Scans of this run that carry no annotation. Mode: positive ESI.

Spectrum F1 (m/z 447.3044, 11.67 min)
+++ [>20%]:
159.051 174.936 193.078 209.117 229.084 231.095 247.137 261.144 279.153 283.168 293.172 312.190 319.184 333.130 345.196 347.155 361.265 391.280 421.299 445.246 445.320 445.364

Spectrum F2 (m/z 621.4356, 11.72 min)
+++ [>20%]:
153.175 165.127 216.915 226.951 249.119 335.206 339.243 340.370 421.283 486.061 487.330 520.578 551.302 558.494 562.584 563.410 584.398 611.264 619.276 619.339 619.430 619.483

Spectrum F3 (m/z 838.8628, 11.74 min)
+++ [>20%]:
226.952 362.924 430.911 431.911 498.905 522.591
++ [5-20%]:
158.974 174.941 179.061 183.173 275.275 287.116 313.150 316.119 329.283 363.950 398.656 454.497 521.351 524.610 538.611 563.441

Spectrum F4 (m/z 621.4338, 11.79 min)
+++ [>20%]:
87.904 158.965 201.114 216.921 226.954 249.127 283.858 309.130 309.176 347.273 379.209 419.283 447.319 460.378 520.575 555.335 601.470 618.482 619.403 619.471 619.490 619.522

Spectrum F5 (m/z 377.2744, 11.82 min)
+++ [>20%]:
106.949 113.060 168.020 173.017 201.115 205.126 206.093 207.132 241.179 249.112 261.154 291.128 307.154 317.201 319.175 323.151 331.234 336.200 359.249 362.212 375.249 375.325

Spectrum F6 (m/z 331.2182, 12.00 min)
+++ [>20%]:
109.102 148.106 149.096 151.156 175.002 182.097 183.054 193.084 229.108 261.288 269.263 273.156 299.183 303.824 329.204

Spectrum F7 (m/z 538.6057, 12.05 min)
+++ [>20%]:
221.115 226.950 239.093 254.282 256.262 270.314 278.193 282.317 283.317 284.294 285.297 286.314 321.343 411.192 469.375 473.132 495.262 505.339 520.577 535.340 536.389 536.584

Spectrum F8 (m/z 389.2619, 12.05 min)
+++ [>20%]:
107.086 178.989 179.152 184.106 193.081 206.078 215.089 235.132 251.095 261.131 305.067 319.216 331.177 331.213 331.258 332.196 341.192 343.233 345.255 359.236 369.168 387.238

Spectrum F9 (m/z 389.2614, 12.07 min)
+++ [>20%]:
123.084 145.022 147.098 178.992 189.065 205.116 245.070 265.108 277.142 284.157 292.160 295.254 307.153 308.781 309.005 323.144 325.122 325.955 333.181 347.169 387.188 387.218

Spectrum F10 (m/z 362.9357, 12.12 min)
+++ [>20%]:
158.965 226.953 235.132 361.163 361.178 361.223 361.272
++ [5-20%]:
139.073 161.091 223.171 227.983 249.178 259.125 265.109 275.204 276.165 277.211 295.118 303.195 314.134 345.204 347.224

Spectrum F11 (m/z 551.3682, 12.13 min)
+++ [>20%]:
97.099 130.156 137.057 254.284 256.260 282.314 284.297 296.332 338.348 361.235 459.850 464.517 481.264 491.556 492.551 493.555 534.566 548.337 548.378 548.398 549.275 549.354

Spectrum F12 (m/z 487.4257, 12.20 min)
+++ [>20%]:
121.101 158.967 166.069 233.125 235.095 237.107 319.230 320.168 334.346 353.370 366.369 389.245 427.201 430.263 454.795 457.320 471.331 475.089 485.270 485.303 485.358 485.398

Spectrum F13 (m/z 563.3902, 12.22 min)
+++ [>20%]:
158.964 226.951 282.318 561.329
++ [5-20%]:
166.098 254.310 279.187 283.129 283.323 284.299 293.173 333.202 360.177 376.329 473.532 474.396 510.551 525.356 560.328 561.407 561.418 561.438

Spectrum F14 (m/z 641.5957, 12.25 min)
+++ [>20%]:
174.942 205.134 227.959 234.908 277.145 300.913 305.172 335.233 343.254 361.269 367.110 371.158 373.218 408.247 445.398 464.033 510.574 558.751 581.478 639.403 639.566 639.601

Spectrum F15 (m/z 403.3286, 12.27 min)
+++ [>20%]:
111.079 119.007 122.110 125.095 129.992 193.122 201.131 203.126 204.151 209.072 260.099 263.758 276.161 277.137 289.146 313.196 331.161 343.211 345.192 347.190 359.217 401.301

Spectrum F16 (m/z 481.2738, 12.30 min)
+++ [>20%]:
117.024 137.136 156.962 161.143 163.148 213.010 232.990 235.130 237.127 240.264 248.095 261.147 277.173 299.227 339.220 388.250 390.237 392.276 449.247 450.255 478.294 479.281

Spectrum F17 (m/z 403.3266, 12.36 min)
+++ [>20%]:
104.068 121.061 123.079 178.987 192.079 212.108 223.099 230.992 243.120 257.158 269.064 279.116 281.135 298.216 317.260 331.220 347.140 347.263 387.216 401.255 401.282 401.313

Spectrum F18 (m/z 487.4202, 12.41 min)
+++ [>20%]:
97.040 149.011 149.100 169.936 237.112 239.170 245.135 261.220 263.122 271.202 297.168 347.184 375.207 402.301 402.345 403.327 415.258 417.235 418.297 485.276 485.357 485.398

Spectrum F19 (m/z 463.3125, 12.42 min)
+++ [>20%]:
95.087 125.101 134.102 134.979 158.961 179.069 179.112 247.160 251.129 261.143 295.137 309.133 329.206 329.246 331.228 335.221 361.203 379.239 404.292 460.484 461.218 461.281

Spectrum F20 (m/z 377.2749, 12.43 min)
+++ [>20%]:
97.065 127.034 131.081 142.934 152.041 153.125 181.075 201.088 245.089 249.105 251.097 251.135 252.756 254.191 275.155 289.129 289.221 319.191 333.951 375.223 375.238 375.248

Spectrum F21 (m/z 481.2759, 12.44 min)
+++ [>20%]:
109.066 111.117 149.130 153.130 163.148 179.103 195.108 226.954 235.134 249.190 251.126 266.178 318.221 351.227 377.246 387.223 463.149 478.273 478.327 479.232 479.275 479.336

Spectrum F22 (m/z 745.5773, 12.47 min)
+++ [>20%]:
158.961 165.055 183.135 223.087 226.954 270.970 277.131 362.931 389.191 407.210 447.171 489.492 515.988 522.596 523.608 634.435 681.464 742.434 742.621 743.445 743.543 743.598

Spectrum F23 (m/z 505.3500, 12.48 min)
+++ [>20%]:
111.115 151.044 158.980 177.148 179.073 235.133 237.115 249.111 284.289 301.172 301.212 319.226 371.163 375.250 391.173 411.111 471.258 487.284 502.386 503.295 503.339 503.379

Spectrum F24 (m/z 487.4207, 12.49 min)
+++ [>20%]:
90.977 109.102 128.077 151.075 217.084 218.921 251.167 257.173 263.051 265.143 275.176 280.871 286.220 357.096 362.157 401.319 427.239 443.312 446.368 471.375 485.356 485.395

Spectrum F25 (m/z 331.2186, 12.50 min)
+++ [>20%]:
108.088 109.062 121.100 122.035 152.095 152.992 177.090 191.073 193.159 197.081 202.134 204.106 227.127 273.143 273.166 275.163 277.151 295.897 329.153 329.194

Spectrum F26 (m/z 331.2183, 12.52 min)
+++ [>20%]:
111.081 123.082 137.092 147.117 159.103 193.048 231.134 259.141 263.087 273.153 275.124 287.302 288.169 302.019 329.182
++ [5-20%]:
291.113

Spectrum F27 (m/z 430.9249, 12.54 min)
+++ [>20%]:
90.979 120.084 158.964 203.108 226.948 321.206 373.245 429.282 429.325
++ [5-20%]:
68.080 98.105 145.024 159.965 262.138 267.228 275.176 307.115 360.092 361.235 373.160 375.284 403.167

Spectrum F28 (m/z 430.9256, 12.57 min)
+++ [>20%]:
158.963 226.946 429.270 429.313
++ [5-20%]:
54.945 109.081 112.013 116.064 125.092 150.128 220.103 251.129 289.137 294.133 297.038 333.122 361.151 361.246 372.234 373.283 413.281 429.227

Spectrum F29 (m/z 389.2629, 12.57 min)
+++ [>20%]:
116.098 139.089 149.024 159.078 165.055 197.109 207.102 259.092 272.916 275.143 277.180 286.985 289.248 305.227 306.173 306.247 330.143 333.200 368.430 387.158 387.230 387.300

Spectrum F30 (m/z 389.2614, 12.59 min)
+++ [>20%]:
121.103 149.026 188.981 193.092 199.097 213.110 235.130 245.149 249.060 251.124 257.114 276.821 299.160 303.229 321.162 325.396 331.193 341.192 373.247 374.224 387.237 387.298

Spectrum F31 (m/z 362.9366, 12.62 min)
+++ [>20%]:
158.963 177.090 226.948 361.228 361.273
++ [5-20%]:
121.065 157.009 219.145 247.137 261.183 263.187 265.089 275.156 275.197 276.754 293.132 303.154 305.176 345.204 347.270 360.263 361.172

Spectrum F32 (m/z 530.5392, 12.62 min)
+++ [>20%]:
123.964 158.965 179.059 250.181 251.133 307.188 322.296 325.265 331.306 440.359 443.309 445.339 464.295 471.381 477.206 498.291 527.430 527.442 527.816 528.324 528.418 528.546

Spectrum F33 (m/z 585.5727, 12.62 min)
+++ [>20%]:
121.059 123.091 158.960 175.039 184.985 191.007 226.956 237.106 243.947 255.126 259.160 321.240 361.277 403.200 429.328 451.250 452.251 520.221 583.398 583.475 583.542 583.888

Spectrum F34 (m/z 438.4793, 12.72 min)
+++ [>20%]:
95.087 123.040 165.162 169.045 186.187 193.084 195.080 217.119 221.867 224.206 247.127 255.125 277.128 302.067 310.181 319.216 321.175 350.243 366.351 373.310 375.262 376.261

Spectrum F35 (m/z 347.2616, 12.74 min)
+++ [>20%]:
134.026 137.092 150.096 178.186 213.835 225.113 235.130 273.166 273.192 274.150 274.173 277.144 285.136 287.106 289.167 291.211 301.113 301.172 327.148 329.131 345.172 345.200

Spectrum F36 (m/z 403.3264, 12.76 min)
+++ [>20%]:
125.020 129.984 162.098 180.102 231.138 249.125 249.147 260.123 262.078 265.106 265.177 284.288 289.145 290.141 291.162 293.151 317.215 331.169 333.233 347.186 401.307 403.321

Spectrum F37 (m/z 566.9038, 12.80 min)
+++ [>20%]:
158.962 226.950 564.373
++ [5-20%]:
162.936 223.089 227.953 228.957 240.269 282.311 284.298 293.187 306.137 401.306 496.264 510.550 511.552 544.258 563.364 563.405 564.669 565.324 565.387

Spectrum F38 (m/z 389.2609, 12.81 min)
+++ [>20%]:
101.993 139.074 141.100 149.093 165.054 169.956 188.990 205.081 207.098 216.123 217.124 255.054 278.092 291.156 316.199 321.998 332.271 340.753 345.168 387.198 387.227 387.310

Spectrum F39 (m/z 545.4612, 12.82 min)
+++ [>20%]:
109.062 123.044 148.171 165.167 195.071 239.095 277.185 282.149 302.880 305.177 317.198 343.210 393.111 431.268 457.894 459.384 481.280 483.369 508.527 512.327 542.917 543.433

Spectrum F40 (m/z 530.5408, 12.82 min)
+++ [>20%]:
123.049 133.088 150.065 207.105 275.159 293.155 296.130 319.234 329.247 443.331 459.414 461.376 463.180 469.420 485.358 498.299 510.273 527.360 527.397 528.440 528.553 528.653

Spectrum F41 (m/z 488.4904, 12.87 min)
+++ [>20%]:
123.047 133.102 158.968 225.123 226.955 261.110 277.186 282.135 291.152 305.218 319.157 327.201 350.238 358.235 364.235 387.288 389.218 414.831 419.241 431.321 432.285 443.218

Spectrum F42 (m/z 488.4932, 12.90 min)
+++ [>20%]:
158.967 173.020 191.077 193.086 209.113 218.916 249.185 251.086 277.189 291.145 319.186 333.204 335.224 344.211 351.110 361.399 375.156 401.370 431.358 471.349 486.395 486.505

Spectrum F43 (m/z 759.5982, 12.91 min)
+++ [>20%]:
158.074 193.088 207.138 226.947 249.104 267.165 279.144 298.249 321.237 325.184 352.897 420.892 421.894 429.392 479.175 522.603 755.613 755.696 756.521 756.655 756.704 757.649

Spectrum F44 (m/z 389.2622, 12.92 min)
+++ [>20%]:
118.998 123.042 125.064 149.101 153.091 189.054 226.166 231.855 235.127 249.098 265.151 277.132 291.165 296.189 301.270 306.240 321.147 333.170 333.196 341.192 373.235 387.186

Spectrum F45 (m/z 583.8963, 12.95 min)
+++ [>20%]:
104.107 177.982 226.950 242.928 243.945 254.281 268.300 347.237 359.271 373.307 376.876 394.258 399.110 451.260 452.249 507.422 522.594 580.648 581.371 581.415 581.638 583.891

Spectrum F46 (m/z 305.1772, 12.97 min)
+++ [>20%]:
105.071 136.113 164.100 179.141 191.068 192.071 203.112 206.184 211.838 246.127 271.131 274.224 303.168
++ [5-20%]:
250.799

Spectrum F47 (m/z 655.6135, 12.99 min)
+++ [>20%]:
132.994 151.120 153.170 158.961 168.112 175.131 226.953 231.125 265.144 291.161 311.167 317.200 320.758 395.227 417.948 482.176 503.467 591.399 611.888 653.400 653.522 653.578

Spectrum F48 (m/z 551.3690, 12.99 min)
+++ [>20%]:
48.054 123.117 226.951 227.257 254.286 271.275 282.321 284.301 312.165 399.421 439.480 463.369 481.263 492.559 508.541 509.547 511.546 548.593 548.677 549.160 549.339 549.417

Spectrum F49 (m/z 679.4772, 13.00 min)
+++ [>20%]:
74.873 135.005 216.919 226.950 235.121 252.102 321.075 333.286 346.981 384.148 505.366 551.327 607.396 608.353 608.446 611.373 612.424 613.375 613.721 663.449 676.558 677.391

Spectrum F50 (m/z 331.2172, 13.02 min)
+++ [>20%]:
107.964 113.090 121.064 134.036 135.005 187.032 195.791 222.898 229.106 256.158 261.106 261.148 263.130 273.289 274.937 313.176 318.152 327.319 328.869 328.909 329.100

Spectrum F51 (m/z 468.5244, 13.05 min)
+++ [>20%]:
158.965 163.080 172.117 177.083 222.791 226.242 231.259 240.272 244.266 247.141 254.281 255.289 258.267 277.175 280.162 289.209 431.232 450.506 451.507 465.291 466.504 466.534

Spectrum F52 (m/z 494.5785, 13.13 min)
+++ [>20%]:
151.181 158.965 226.949 276.132 306.188 307.185 409.246 437.307
++ [5-20%]:
156.142 169.027 189.161 191.073 194.128 268.290 291.236 305.210 315.172 316.808 338.378 363.793 365.199 464.539

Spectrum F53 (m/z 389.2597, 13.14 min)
+++ [>20%]:
103.950 107.084 121.065 153.052 181.115 203.098 235.137 279.156 295.186 296.182 299.152 303.113 319.117 330.187 331.197 331.237 333.203 341.208 362.750 387.181 387.229 387.284

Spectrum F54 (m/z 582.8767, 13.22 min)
+++ [>20%]:
101.115 158.961 174.937 181.086 226.952 227.101 242.926 244.923 251.834 282.305 309.128 310.347 329.140 330.872 372.839 382.006 423.202 482.785 486.329 511.944 580.354 581.339

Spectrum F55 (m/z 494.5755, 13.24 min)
+++ [>20%]:
149.092 158.966 220.935 226.952 288.922 416.843
++ [5-20%]:
93.898 107.085 108.082 190.978 193.110 196.170 211.136 241.139 262.871 312.155 336.807 350.893 364.698 374.716 417.868 491.376

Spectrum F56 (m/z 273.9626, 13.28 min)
+++ [>20%]:
96.997 112.923 127.886 130.931 139.075 140.918 146.929 154.068 158.898 158.927 170.932 176.896 176.943 188.923 193.129 196.909 200.846 200.971 204.903 214.919 233.805 250.931

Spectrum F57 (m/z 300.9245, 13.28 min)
+++ [>20%]:
124.990 126.025 126.983 156.113 183.065 193.912 202.140 202.899 202.951 203.149 204.888 216.908 218.909 221.929 234.968 240.221 247.168 251.950 254.913 265.871 282.873 299.207

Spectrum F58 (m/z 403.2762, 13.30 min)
+++ [>20%]:
123.115 166.059 169.019 214.919 232.927 261.156 263.125 284.934 301.103 311.096 332.704 341.176 342.173 343.257 348.940 351.858 351.921 352.365 359.250 360.285 361.143 401.160

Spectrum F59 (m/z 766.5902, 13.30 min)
+++ [>20%]:
184.073 233.166 377.186 413.269
++ [5-20%]:
158.993 226.959 304.903 389.262 403.191 443.345 475.276 522.196 523.613 525.157 566.753 604.318 634.718 668.763 700.181 701.830 728.662 734.724

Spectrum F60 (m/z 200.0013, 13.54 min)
+++ [>20%]:
100.955 106.994 116.975 120.956 121.954 135.114 136.929 138.949 138.965 139.947 140.959 148.955 150.958 156.963 157.963 158.969 161.872 165.895 174.977 176.990 185.071 195.904

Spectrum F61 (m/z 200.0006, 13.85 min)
+++ [>20%]:
77.088 97.942 98.941 107.000 114.958 116.975 120.947 122.952 138.951 140.972 150.951 156.968 157.978 158.978 168.980 169.959 174.972 175.015 175.974 176.974 183.914 184.936

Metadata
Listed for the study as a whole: Acropora, Porites
Instrument: maXis
Preparation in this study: Tissue discs extracted in 70% methanol/30% water; Bruker maXis qTOF, water-acetonitrile gradient with 0.1% formic acid, 0.5 ml/min, positive mode data-dependent MS/MS.
Transect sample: C
Extract: 70% methanol
Method: maXis qTOF positive mode
Material: coral or algae tissue disc
Setting: Vostok island
Dataset: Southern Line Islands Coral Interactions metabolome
